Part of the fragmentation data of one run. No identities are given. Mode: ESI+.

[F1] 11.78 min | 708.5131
mz|Relative intensity
607.3924|999
663.4554|881
551.3294|817
495.2667|619
664.4578|461
608.3951|406
552.3337|305
496.2702|231
439.2050|99
665.4637|92
609.4009|88
553.3392|49
497.2741|36
708.5150|33

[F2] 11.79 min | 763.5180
mz|Relative intensity
101.0704|999
164.0075|216
621.4871|190
599.5091|130
719.4617|108
120.9657|92
622.4901|67
763.5112|66
720.4677|53
600.5120|52
102.0743|42
98.0716|31
623.4951|27
186.0527|24

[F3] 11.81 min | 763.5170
mz|Relative intensity
101.0704|999
164.0079|178
621.4847|144
599.5033|115
719.4623|98
120.9654|73
763.5103|73
622.4891|54
102.0737|45
600.5137|30
720.4701|29
663.4547|27
623.4996|25
98.0699|23
607.3993|22

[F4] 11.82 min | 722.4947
mz|Relative intensity
685.4365|999
607.3913|365
551.3296|360
686.4393|285
495.2666|279
663.4538|274
608.3961|165
664.4547|131
552.3340|129
496.2708|79
439.2064|43
609.3972|30
665.4623|29
553.3340|24

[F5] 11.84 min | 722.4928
mz|Relative intensity
685.4376|999
686.4398|282
551.3302|229
607.3923|227
495.2654|201
663.4547|176
608.3970|102
664.4582|90
552.3345|84
496.2730|53
439.2047|31

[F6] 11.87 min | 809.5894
mz|Relative intensity
809.5922|999
529.3517|124
211.0933|49
530.3541|36
599.5066|34
621.4849|25
227.1273|18
184.0703|16
600.5042|14
622.4897|14
507.3719|12
531.3687|12
508.3670|11
807.5851|11
806.5304|10
806.5868|9

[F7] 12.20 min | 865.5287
mz|Relative intensity
865.5269|999
593.2764|618
594.2779|240
533.2561|238
592.2695|220
534.2576|99
595.2856|48
535.2587|24

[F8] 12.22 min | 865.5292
mz|Relative intensity
865.5279|999
593.2762|748
533.2562|297
594.2799|270
592.2695|251
534.2603|92
595.2823|53
535.2619|21

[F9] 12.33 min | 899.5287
mz|Relative intensity
625.2669|999
899.5318|849
626.2712|302
565.2487|292
538.2543|279
661.2994|236
881.5237|149
575.2653|141
539.2618|133
882.5305|130
607.2574|127
566.2479|126
537.2520|121
581.2814|113
623.2570|100
624.2593|88
521.2595|85
608.2609|64
567.2495|57
504.2475|53
627.2682|53
625.1800|51
503.2428|51
795.5187|47
515.2394|43
576.2717|42
606.2573|35
662.3002|32
494.2638|31
881.4578|30

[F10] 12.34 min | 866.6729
mz|Relative intensity
866.6721|999
592.2675|18

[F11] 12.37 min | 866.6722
mz|Relative intensity
866.6702|999
865.5217|55
866.5530|46
865.6141|41
866.5073|36

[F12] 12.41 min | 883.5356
mz|Relative intensity
591.2583|999
609.2687|603
592.2614|418
883.5346|375
283.0205|306
610.2717|270
608.2659|181
865.5294|173
593.2684|127
881.6509|99
559.2374|88
866.5146|87
549.2505|86
531.2365|80
611.2736|59
879.4952|58
550.2510|48
607.2471|47
880.4963|46
880.6495|44
532.2377|41
590.2521|40
881.5001|40
286.9932|38
881.5480|37
867.5233|36
548.2450|36
601.5245|30

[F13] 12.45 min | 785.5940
mz|Relative intensity
785.5925|999
184.0730|365
491.3759|120
529.3477|89
185.0759|70
211.0930|59
599.5049|43
505.3460|36
575.5027|34
597.4806|34
782.5591|32
530.3566|32
186.0531|31
186.0795|31
507.3615|23
492.3828|22
263.2415|20
189.1106|20
124.0857|17
781.5629|17
576.5042|17

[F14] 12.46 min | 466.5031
mz|Relative intensity
466.5033|999
242.2483|53
464.5156|50
242.2822|36
256.2635|29
228.2352|22
257.2680|19
270.2839|18

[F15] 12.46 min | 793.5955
mz|Relative intensity
793.5975|999
513.3568|146
195.1004|52
621.4808|44
492.3768|39
599.5031|37
491.3791|34
514.3626|25
184.0724|24
600.5103|17
622.4878|14
601.5040|13
601.5495|11
123.1185|9
263.2349|9
515.3587|9

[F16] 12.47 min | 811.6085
mz|Relative intensity
811.6068|999
531.3657|72
211.0941|71
529.3548|57
623.5035|36
601.5215|27
530.3550|26
532.3702|23
227.1247|18
809.6112|14
624.5025|14
602.5236|13
184.0767|11
509.3890|9
533.3726|9
135.1133|8
508.3913|8

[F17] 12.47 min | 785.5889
mz|Relative intensity
785.5906|999
184.0721|465
491.3711|165
599.5121|112
185.0760|95
211.0964|94
505.3536|78
492.3815|64
529.3505|62
782.5504|45
782.5947|42
507.3660|41
575.5023|37
186.0812|37
263.2307|32
186.0536|31
783.5597|28
781.5547|27
109.1020|26
530.3478|25

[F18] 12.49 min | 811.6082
mz|Relative intensity
811.6058|999
211.0946|62
529.3511|52
531.3680|46
601.5222|37
623.5034|31
532.3671|23
624.5057|20
530.3580|16
227.1292|14
602.5148|12
809.5781|11

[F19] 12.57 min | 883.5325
mz|Relative intensity
883.5391|999
609.2702|986
607.2557|490
610.2768|458
283.0195|430
608.2665|422
591.2621|256
549.2518|122
286.9945|96
611.2789|89
880.4857|80
601.5109|76
592.2619|71
547.2324|70
548.2401|62
606.2443|51
593.2722|50
879.4946|49
602.5298|48
881.5285|48

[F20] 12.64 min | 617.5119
mz|Relative intensity
540.0060|999
617.5146|731
558.0090|378

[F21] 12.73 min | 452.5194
mz|Relative intensity
452.5211|999
187.0363|129
450.5085|46

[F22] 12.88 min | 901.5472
mz|Relative intensity
901.5497|999
625.2675|901
565.2458|446
626.2717|441
623.2549|281
538.2592|247
883.5413|244
624.2578|190
607.2621|188
884.5385|154
566.2487|137
503.2399|122
627.2715|92
537.2499|86
605.2452|86
606.2554|85
539.2668|68
608.2603|62
607.1993|57
581.2894|53

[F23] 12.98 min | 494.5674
mz|Relative intensity
494.5671|999
492.5184|53
187.0369|42
491.2993|36
492.3011|27

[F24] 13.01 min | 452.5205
mz|Relative intensity
452.5199|999
187.0368|107
256.3020|22

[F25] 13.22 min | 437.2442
mz|Relative intensity
154.9420|999
136.9306|821
190.9633|820
172.9514|732
316.9936|684
228.9775|418
298.9839|364
246.9894|325
335.0065|260
256.9706|195
210.9676|145
337.2055|133
280.9739|131
95.0867|119
109.1015|118
232.9715|108
214.9640|106
238.9636|105
313.2737|91
220.9534|81
353.0160|79
317.9976|78
331.2192|76
192.9569|75
208.9724|73
274.9805|73
230.9571|66
196.9515|66
158.9946|60
184.0736|59
216.9795|56
318.9984|55
81.0710|53
194.9528|53
299.9849|48
411.1806|48

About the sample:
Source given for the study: food metagenome
Acquired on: maXis
Preparation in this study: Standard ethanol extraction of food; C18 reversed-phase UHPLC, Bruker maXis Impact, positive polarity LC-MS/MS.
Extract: ethanol
Method: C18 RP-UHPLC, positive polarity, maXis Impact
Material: food
Study: GFOP - Food - Plate9 complex
Accession: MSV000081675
